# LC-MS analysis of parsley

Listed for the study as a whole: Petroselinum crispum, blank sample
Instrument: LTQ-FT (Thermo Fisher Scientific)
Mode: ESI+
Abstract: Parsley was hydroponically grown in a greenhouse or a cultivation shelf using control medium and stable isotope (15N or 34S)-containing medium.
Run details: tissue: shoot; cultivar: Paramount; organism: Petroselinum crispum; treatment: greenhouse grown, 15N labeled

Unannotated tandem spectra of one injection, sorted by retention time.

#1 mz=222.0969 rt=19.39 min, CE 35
```
  pic 124.1365 / 65
  pic 152.0777 / 1000
  pic 169.0451 / 49
  pic 176.0995 / 79
  pic 180.8208 / 246
  pic 194.0293 / 171
  pic 204.0077 / 433
  pic 204.9318 / 166
```

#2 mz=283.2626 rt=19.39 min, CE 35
```
  pic 94.8820 / 107
  pic 97.0634 / 87
  pic 108.9636 / 179
  pic 133.0330 / 117
  pic 135.0694 / 240
  pic 148.8898 / 87
  pic 163.1069 / 85
  pic 177.1355 / 98
  pic 237.0673 / 1000
  pic 241.1957 / 166
  pic 247.2748 / 477
  pic 254.8682 / 185
  pic 265.1482 / 889
  pic 267.1167 / 195
```

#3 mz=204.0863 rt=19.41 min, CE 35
```
  pic 83.9188 / 71
  pic 84.9788 / 257
  pic 96.0834 / 138
  pic 113.8716 / 411
  pic 126.0297 / 439
  pic 138.0143 / 214
  pic 143.9268 / 192
  pic 145.0488 / 1000
  pic 155.9772 / 247
  pic 162.0776 / 114
  pic 162.9555 / 277
  pic 167.9047 / 809
  pic 186.0554 / 460
  pic 187.0788 / 323
```

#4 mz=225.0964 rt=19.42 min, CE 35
```
  pic 105.0010 / 60
  pic 146.9242 / 78
  pic 165.0112 / 66
  pic 179.2020 / 101
  pic 183.1754 / 59
  pic 184.0094 / 81
  pic 189.0369 / 116
  pic 197.1307 / 121
  pic 207.1027 / 1000
  pic 208.0562 / 53
  pic 209.0743 / 471
```

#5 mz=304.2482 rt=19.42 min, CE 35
```
  pic 110.8830 / 56
  pic 141.9579 / 71
  pic 157.1203 / 50
  pic 199.0834 / 156
  pic 201.0506 / 54
  pic 203.1723 / 84
  pic 245.0020 / 55
  pic 258.0811 / 161
  pic 262.9614 / 209
  pic 268.0663 / 62
  pic 275.8912 / 97
  pic 285.8470 / 511
  pic 286.8419 / 1000
  pic 295.2578 / 81
```

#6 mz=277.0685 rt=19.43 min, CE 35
```
  pic 177.1218 / 42
  pic 217.1000 / 43
  pic 230.8982 / 244
  pic 235.0838 / 1000
  pic 249.0881 / 59
  pic 259.1380 / 264
```

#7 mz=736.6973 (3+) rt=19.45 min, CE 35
```
  pic 541.5291 / 361
  pic 555.9453 / 1000
  pic 558.4067 / 205
  pic 632.0482 / 308
  pic 639.1346 / 284
```

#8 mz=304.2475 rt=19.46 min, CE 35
```
  pic 130.9426 / 192
  pic 195.1510 / 139
  pic 198.9904 / 351
  pic 214.1606 / 220
  pic 215.9648 / 188
  pic 223.0847 / 213
  pic 225.0359 / 149
  pic 240.9135 / 235
  pic 244.1085 / 539
  pic 258.0678 / 1000
  pic 259.9847 / 384
  pic 262.9286 / 729
  pic 287.2741 / 400
  pic 295.1355 / 409
```

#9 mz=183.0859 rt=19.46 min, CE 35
```
  pic 138.0996 / 195
  pic 165.9109 / 1000
```

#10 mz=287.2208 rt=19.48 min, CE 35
```
  pic 125.0087 / 1000
  pic 189.0339 / 57
  pic 203.0786 / 294
  pic 225.0683 / 105
  pic 240.9370 / 85
  pic 245.1541 / 46
  pic 269.0363 / 358
```

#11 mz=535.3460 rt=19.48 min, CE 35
```
  pic 267.0971 / 134
  pic 281.0907 / 458
  pic 298.8192 / 54
  pic 517.0191 / 71
  pic 518.6998 / 60
  pic 519.3467 / 1000
```

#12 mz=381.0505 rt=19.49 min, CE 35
```
  pic 130.9589 / 195
  pic 200.9239 / 534
  pic 219.0007 / 441
  pic 265.1131 / 100
  pic 291.0918 / 109
  pic 319.0681 / 340
  pic 321.0448 / 102
  pic 321.9144 / 86
  pic 335.0009 / 137
  pic 337.0451 / 169
  pic 350.8786 / 95
  pic 363.0530 / 1000
  pic 364.9250 / 166
  pic 365.8110 / 95
```

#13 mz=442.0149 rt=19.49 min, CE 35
```
  pic 161.1626 / 286
  pic 252.1339 / 203
  pic 269.2244 / 181
  pic 306.1099 / 311
  pic 308.1189 / 607
  pic 315.1299 / 181
  pic 322.0924 / 190
  pic 323.3210 / 321
  pic 354.1089 / 384
  pic 364.0896 / 319
  pic 382.1578 / 365
  pic 396.1291 / 366
  pic 423.4469 / 1000
  pic 424.1815 / 198
```

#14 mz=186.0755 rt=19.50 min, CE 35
```
  pic 84.9178 / 1000
  pic 98.9284 / 56
  pic 113.9740 / 398
  pic 125.9212 / 480
  pic 140.1082 / 59
  pic 144.9022 / 486
  pic 167.9680 / 230
```

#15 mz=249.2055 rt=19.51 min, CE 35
```
  pic 100.9289 / 55
  pic 114.8546 / 325
  pic 116.9241 / 170
  pic 172.9630 / 1000
  pic 174.9762 / 74
  pic 193.1330 / 41
  pic 203.0380 / 67
  pic 205.0492 / 42
  pic 231.1267 / 356
```

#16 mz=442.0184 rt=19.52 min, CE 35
```
  pic 156.9169 / 395
  pic 164.9138 / 412
  pic 280.2365 / 220
  pic 283.3013 / 542
  pic 301.1058 / 183
  pic 313.2407 / 300
  pic 315.3064 / 157
  pic 333.9983 / 364
  pic 347.2734 / 236
  pic 382.1372 / 220
  pic 383.1219 / 1000
  pic 400.7727 / 469
  pic 405.1617 / 179
  pic 425.0811 / 425
```

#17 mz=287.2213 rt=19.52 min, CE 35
```
  pic 125.0032 / 1000
  pic 175.0036 / 109
  pic 199.0439 / 70
  pic 203.0181 / 512
  pic 225.0164 / 97
  pic 227.0720 / 71
  pic 241.0417 / 105
  pic 259.1443 / 92
  pic 269.2526 / 336
```

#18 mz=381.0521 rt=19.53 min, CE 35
```
  pic 130.9900 / 294
  pic 200.9897 / 585
  pic 219.0471 / 803
  pic 247.0609 / 175
  pic 264.9335 / 95
  pic 287.0334 / 68
  pic 291.0329 / 220
  pic 309.3496 / 70
  pic 319.0717 / 412
  pic 320.6905 / 73
  pic 335.8769 / 236
  pic 337.1478 / 287
  pic 344.9846 / 190
  pic 362.9953 / 1000
```

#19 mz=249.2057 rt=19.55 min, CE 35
```
  pic 101.0271 / 48
  pic 114.8582 / 316
  pic 116.8965 / 112
  pic 173.0847 / 1000
  pic 174.9292 / 78
  pic 189.0315 / 43
  pic 203.0723 / 58
  pic 221.0251 / 41
  pic 231.0625 / 398
```

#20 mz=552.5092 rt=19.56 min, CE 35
```
  pic 252.1710 / 492
  pic 301.0875 / 347
  pic 370.9065 / 840
  pic 375.9691 / 989
  pic 418.1244 / 824
  pic 421.9257 / 666
  pic 423.2517 / 1000
  pic 460.2865 / 538
  pic 462.8525 / 140
  pic 505.8192 / 245
  pic 509.4036 / 670
  pic 522.1203 / 426
  pic 534.0756 / 874
  pic 534.9120 / 478
```

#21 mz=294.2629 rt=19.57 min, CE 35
```
  pic 172.9713 / 41
  pic 248.9761 / 1000
  pic 275.9454 / 82
```

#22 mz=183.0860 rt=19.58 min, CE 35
```
  pic 136.9759 / 178
  pic 146.9676 / 125
  pic 164.9350 / 1000
```

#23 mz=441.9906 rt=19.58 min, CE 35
```
  pic 128.8309 / 171
  pic 183.2309 / 171
  pic 237.0746 / 188
  pic 307.0088 / 114
  pic 308.2114 / 265
  pic 367.9507 / 113
  pic 368.9201 / 105
  pic 379.1079 / 130
  pic 381.2857 / 203
  pic 395.9875 / 453
  pic 404.2573 / 193
  pic 423.9972 / 1000
  pic 425.2466 / 501
  pic 432.4263 / 192
```

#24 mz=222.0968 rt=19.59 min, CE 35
```
  pic 136.9776 / 90
  pic 149.9577 / 50
  pic 152.0563 / 1000
  pic 162.9253 / 50
  pic 169.0121 / 62
  pic 176.0998 / 99
  pic 178.0935 / 58
  pic 180.9547 / 131
  pic 186.9480 / 300
  pic 194.0609 / 153
  pic 204.0287 / 382
  pic 204.9316 / 102
```

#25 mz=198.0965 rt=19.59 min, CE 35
```
  pic 68.9728 / 467
  pic 80.9160 / 534
  pic 83.0004 / 967
  pic 85.9967 / 236
  pic 93.0325 / 431
  pic 95.0229 / 546
  pic 97.0065 / 1000
  pic 99.9287 / 319
  pic 107.0515 / 589
  pic 111.0669 / 327
  pic 113.9315 / 346
  pic 121.0483 / 534
  pic 128.0943 / 335
  pic 180.0976 / 711
```

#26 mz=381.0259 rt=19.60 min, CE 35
```
  pic 130.9675 / 373
  pic 183.1262 / 87
  pic 201.0261 / 456
  pic 219.0397 / 646
  pic 275.0882 / 101
  pic 290.8672 / 140
  pic 295.3620 / 64
  pic 319.2249 / 191
  pic 321.0547 / 137
  pic 327.1998 / 68
  pic 337.1540 / 155
  pic 344.6919 / 69
  pic 351.1256 / 124
  pic 362.9741 / 1000
```

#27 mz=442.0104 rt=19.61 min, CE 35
```
  pic 187.1560 / 329
  pic 261.2777 / 306
  pic 266.2839 / 306
  pic 287.0571 / 286
  pic 296.7350 / 284
  pic 323.2390 / 484
  pic 382.1265 / 349
  pic 385.1718 / 572
  pic 386.1219 / 708
  pic 395.6632 / 858
  pic 396.3109 / 328
  pic 405.3288 / 328
  pic 423.3251 / 700
  pic 424.3294 / 1000
```

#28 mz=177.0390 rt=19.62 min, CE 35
```
  pic 94.8690 / 52
  pic 128.9489 / 70
  pic 140.8929 / 1000
  pic 148.9424 / 46
  pic 158.8887 / 86
```

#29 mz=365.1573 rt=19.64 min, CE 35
```
  pic 182.9993 / 843
  pic 185.0535 / 834
  pic 188.9896 / 44
  pic 202.9987 / 1000
  pic 234.9504 / 47
  pic 249.0677 / 79
  pic 273.0373 / 190
  pic 275.6958 / 80
  pic 300.1579 / 83
  pic 302.9690 / 135
  pic 305.0358 / 477
  pic 319.1571 / 60
  pic 321.0780 / 69
  pic 347.1182 / 542
```

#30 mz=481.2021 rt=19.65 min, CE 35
```
  pic 164.9828 / 151
  pic 182.9635 / 1000
```
